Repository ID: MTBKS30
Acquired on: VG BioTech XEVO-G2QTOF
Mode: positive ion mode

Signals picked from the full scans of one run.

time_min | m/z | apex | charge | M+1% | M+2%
0.13 | 182.987 | 6.6e2 | - | - | -
0.26 | 113.965 | 7.5e2 | - | - | -
0.32 | 113.964 | 6.4e2 | - | - | -
0.72 | 115.990 | 8.0e2 | - | - | -
0.72 | 226.987 | 6.4e2 | - | - | -
0.73 | 242.000 | 1.2e3 | - | - | -
0.73 | 68.983 | 8.6e2 | - | - | -
0.73 | 203.972 | 9.2e2 | - | - | -
0.73 | 638.882 | 1.7e3 | - | - | -
0.74 | 384.928 | 2.0e3 | - | - | -
0.74 | 642.879 | 8.5e2 | - | - | -
0.74 | 183.964 | 2.3e3 | - | - | -
0.74 | 410.924 | 1.3e3 | - | - | -
0.74 | 240.915 | 6.7e2 | - | - | -
0.74 | 383.930 | 1.5e3 | - | - | -
0.74 | 270.948 | 1.5e3 | - | - | -
0.74 | 639.884 | 1.2e3 | - | - | -
0.74 | 286.961 | 8.2e2 | - | - | -
0.74 | 116.985 | 7.5e2 | - | - | -
0.74 | 412.917 | 6.5e2 | - | - | -
0.74 | 153.034 | 2.2e3 | - | - | -
0.74 | 269.949 | 1.2e3 | - | - | -
0.74 | 640.871 | 8.4e2 | - | - | -
0.74 | 73.533 | 7.7e2 | - | - | -
0.74 | 87.995 | 6.9e2 | - | - | -
0.74 | 218.984 | 1.6e3 | - | - | -
0.74 | 641.884 | 1.2e3 | - | - | -
0.74 | 134.996 | 8.4e2 | - | - | -
0.74 | 296.942 | 7.6e2 | - | - | -
0.74 | 524.902 | 7.4e2 | - | - | -
0.75 | 640.888 | 1.4e3 | - | - | -
0.75 | 203.974 | 8.8e2 | - | - | -
0.75 | 82.538 | 7.2e2 | - | - | -
0.75 | 88.991 | 7.1e2 | - | - | -
0.75 | 105.004 | 2.0e3 | - | - | -
0.75 | 226.990 | 1.1e3 | - | - | -
0.75 | 411.923 | 9.2e2 | - | - | -
0.75 | 134.000 | 7.8e2 | - | - | -
0.75 | 198.944 | 6.5e2 | - | - | -
0.75 | 156.015 | 2.3e3 | - | - | -
0.75 | 240.919 | 6.6e2 | - | - | -
0.75 | 94.046 | 9.7e2 | - | - | -
0.75 | 82.015 | 8.2e2 | - | - | -
0.76 | 125.987 | 7.7e2 | - | - | -
0.76 | 149.956 | 7.0e2 | - | - | -
0.76 | 263.934 | 9.1e2 | - | - | -
0.76 | 149.954 | 8.2e2 | - | - | -
0.77 | 270.945 | 9.3e2 | - | - | -
0.77 | 226.993 | 7.0e2 | - | - | -
0.78 | 350.887 | 1.3e3 | - | - | -
0.78 | 352.885 | 6.3e2 | 1 | 26 | -
0.78 | 518.810 | 1.4e3 | - | - | -
0.78 | 520.810 | 9.6e2 | - | - | -
0.79 | 404.829 | 1.8e3 | 1 | 23 | 47
0.79 | 572.747 | 1.1e3 | 1 | 26 | -
0.79 | 656.714 | 8.6e2 | - | - | -
0.79 | 740.673 | 8.2e2 | 1 | 22 | 72
0.79 | 189.160 | 7.4e2 | - | - | -
0.80 | 207.892 | 8.4e2 | - | - | -
0.80 | 880.567 | 8.2e2 | - | - | -
0.80 | 543.744 | 6.7e2 | - | - | -
0.81 | 459.775 | 8.0e2 | - | - | -
0.81 | 442.798 | 8.2e2 | - | - | -
0.81 | 1005.501 | 6.9e2 | - | - | -
0.81 | 1300.402 | 6.9e2 | 1 | 45 | -
0.81 | 963.540 | 1.2e3 | - | - | -
0.81 | 1130.461 | 1.1e3 | - | - | -
0.81 | 1302.371 | 6.5e2 | - | - | -
0.81 | 526.759 | 1.1e3 | - | - | -
0.81 | 879.573 | 6.9e2 | - | - | -
0.81 | 1050.505 | 6.8e2 | - | - | -
0.81 | 628.694 | 2.1e3 | - | - | -
0.81 | 1048.496 | 2.0e3 | - | - | -
0.81 | 1215.434 | 8.0e2 | - | - | -
0.81 | 1259.414 | 6.6e2 | - | - | -
0.81 | 1091.480 | 6.5e2 | - | - | -
0.82 | 1089.479 | 9.6e2 | - | - | -
0.82 | 1299.382 | 9.6e2 | 1 | 129 | -
0.82 | 1298.360 | 7.2e2 | - | - | -
0.82 | 921.565 | 6.8e2 | - | - | -
0.82 | 1216.424 | 1.5e3 | - | - | -
0.82 | 1132.461 | 1.4e3 | - | - | -
0.82 | 966.534 | 1.1e3 | - | - | -
0.82 | 210.883 | 8.9e2 | - | - | -
0.82 | 1005.534 | 6.3e2 | - | - | -
0.82 | 880.577 | 2.2e3 | 1 | 25 | -
0.82 | 462.768 | 1.7e3 | - | - | -
0.82 | 1173.443 | 1.0e3 | 1 | 83 | -
0.82 | 1049.502 | 1.0e3 | - | - | -
0.82 | 1130.443 | 8.1e2 | - | - | -
0.82 | 376.108 | 6.3e2 | - | - | -
0.82 | 922.555 | 6.2e2 | - | - | -
0.82 | 294.845 | 1.9e3 | - | - | -
0.82 | 1046.498 | 1.4e3 | 1 | 92 | -
0.82 | 964.516 | 1.3e3 | - | - | -
0.82 | 1216.411 | 1.3e3 | 1 | 61 | -
0.82 | 376.809 | 1.1e3 | - | - | -
0.82 | 274.874 | 1.1e3 | - | - | -
0.82 | 798.607 | 6.2e2 | - | - | -
0.82 | 710.656 | 2.3e3 | - | - | -
0.82 | 962.539 | 2.3e3 | - | - | -
0.82 | 794.617 | 2.2e3 | - | - | -
0.82 | 712.655 | 2.0e3 | - | - | -
0.82 | 796.615 | 1.5e3 | - | - | -
0.82 | 1384.346 | 1.1e3 | 1 | 45 | 53
0.82 | 1214.420 | 7.4e2 | - | - | -
0.83 | 1132.447 | 1.7e3 | 1 | 49 | -
0.83 | 546.730 | 2.1e3 | - | - | -
0.83 | 459.774 | 9.3e2 | - | - | -
0.83 | 963.523 | 8.5e2 | - | - | -
0.83 | 545.732 | 7.3e2 | - | - | -
0.83 | 237.040 | 6.6e2 | - | - | -
0.83 | 380.758 | 6.7e2 | - | - | -
0.83 | 882.570 | 6.7e2 | - | - | -
0.83 | 517.807 | 1.1e3 | - | - | -
0.83 | 623.899 | 7.3e2 | - | - | -
0.83 | 455.974 | 6.5e2 | - | - | -
0.84 | 601.771 | 1.2e3 | - | - | -
0.84 | 249.041 | 1.9e3 | - | - | -
0.84 | 632.647 | 6.3e2 | - | - | -
0.84 | 296.804 | 6.3e2 | - | - | -
0.84 | 349.885 | 2.3e3 | - | - | -
0.84 | 380.772 | 1.0e3 | - | - | -
0.84 | 251.033 | 6.5e2 | - | - | -
0.84 | 214.049 | 2.0e3 | - | - | -
0.84 | 390.912 | 1.6e3 | - | - | -
0.84 | 265.924 | 1.4e3 | - | - | -
0.84 | 151.953 | 8.7e2 | - | - | -
0.84 | 208.974 | 1.9e3 | - | - | -
0.84 | 306.950 | 1.2e3 | - | - | -
0.84 | 343.949 | 8.7e2 | - | - | -
0.84 | 532.704 | 8.7e2 | - | - | -
0.84 | 165.968 | 7.6e2 | - | - | -
0.85 | 247.914 | 1.3e3 | - | - | -
0.85 | 376.103 | 9.9e2 | - | - | -
0.85 | 221.024 | 7.9e2 | - | - | -
0.85 | 418.020 | 7.6e2 | - | - | -
0.85 | 195.979 | 1.5e3 | - | - | -
0.85 | 214.850 | 1.2e3 | - | - | -
0.85 | 224.989 | 1.0e3 | - | - | -
0.85 | 380.062 | 1.0e3 | - | - | -
0.85 | 261.928 | 8.8e2 | - | - | -
0.85 | 209.956 | 1.1e3 | - | - | -
0.85 | 112.897 | 9.1e2 | - | - | -
0.85 | 223.975 | 9.1e2 | - | - | -
0.85 | 243.186 | 7.4e2 | - | - | -
0.85 | 158.082 | 6.7e2 | - | - | -
0.85 | 114.894 | 6.6e2 | - | - | -
0.85 | 261.932 | 8.9e2 | - | - | -
0.85 | 209.959 | 8.0e2 | - | - | -
0.86 | 170.094 | 1.0e3 | - | - | -
0.86 | 167.023 | 8.3e2 | - | - | -
0.86 | 175.147 | 6.9e2 | - | - | -
0.86 | 342.108 | 2.3e3 | - | - | -
0.86 | 106.051 | 1.5e3 | - | - | -
0.86 | 223.972 | 8.6e2 | - | - | -
0.86 | 472.879 | 7.4e2 | - | - | -
0.86 | 214.059 | 1.7e3 | - | - | -
0.86 | 309.059 | 1.6e3 | - | - | -
0.86 | 336.950 | 1.4e3 | - | - | -
0.86 | 116.035 | 7.8e2 | - | - | -
0.86 | 161.132 | 7.2e2 | - | - | -
0.86 | 214.841 | 6.9e2 | - | - | -
0.86 | 132.066 | 1.5e3 | - | - | -
0.86 | 249.038 | 1.2e3 | - | - | -
0.86 | 517.009 | 1.2e3 | - | - | -
0.86 | 259.111 | 7.4e2 | - | - | -
0.86 | 133.060 | 6.6e2 | - | - | -
0.87 | 383.082 | 1.9e3 | - | - | -
0.87 | 272.979 | 8.0e2 | - | - | -
0.87 | 373.031 | 7.4e2 | - | - | -
0.87 | 298.994 | 2.3e3 | - | - | -
0.87 | 235.023 | 1.5e3 | - | - | -
0.87 | 181.071 | 1.5e3 | - | - | -
0.87 | 221.043 | 9.8e2 | - | - | -
0.87 | 335.077 | 7.8e2 | - | - | -
0.87 | 186.017 | 7.6e2 | - | - | -
0.87 | 81.035 | 8.1e2 | - | - | -
0.87 | 109.029 | 1.8e3 | 1 | 10 | -
0.87 | 394.984 | 9.4e2 | - | - | -
0.88 | 394.980 | 1.1e3 | - | - | -
0.88 | 115.087 | 9.3e2 | - | - | -
0.88 | 174.899 | 9.2e2 | - | - | -
0.88 | 357.026 | 1.7e3 | - | - | -
0.88 | 490.179 | 1.3e3 | - | - | -
0.88 | 335.074 | 7.4e2 | - | - | -
0.89 | 149.065 | 1.9e3 | - | - | -
0.89 | 214.062 | 8.2e2 | - | - | -
0.89 | 149.044 | 7.2e2 | - | - | -
0.89 | 179.056 | 8.1e2 | - | - | -
0.90 | 285.015 | 1.0e3 | - | - | -
0.90 | 149.046 | 1.2e3 | - | - | -
0.90 | 261.037 | 9.2e2 | - | - | -
0.91 | 173.022 | 1.0e3 | - | - | -
0.91 | 113.001 | 9.5e2 | - | - | -
0.91 | 277.032 | 6.8e2 | - | - | -
0.91 | 513.120 | 1.3e3 | - | - | -
0.91 | 202.950 | 6.5e2 | - | - | -
0.91 | 146.082 | 1.1e3 | - | - | -
0.91 | 455.116 | 1.0e3 | - | - | -
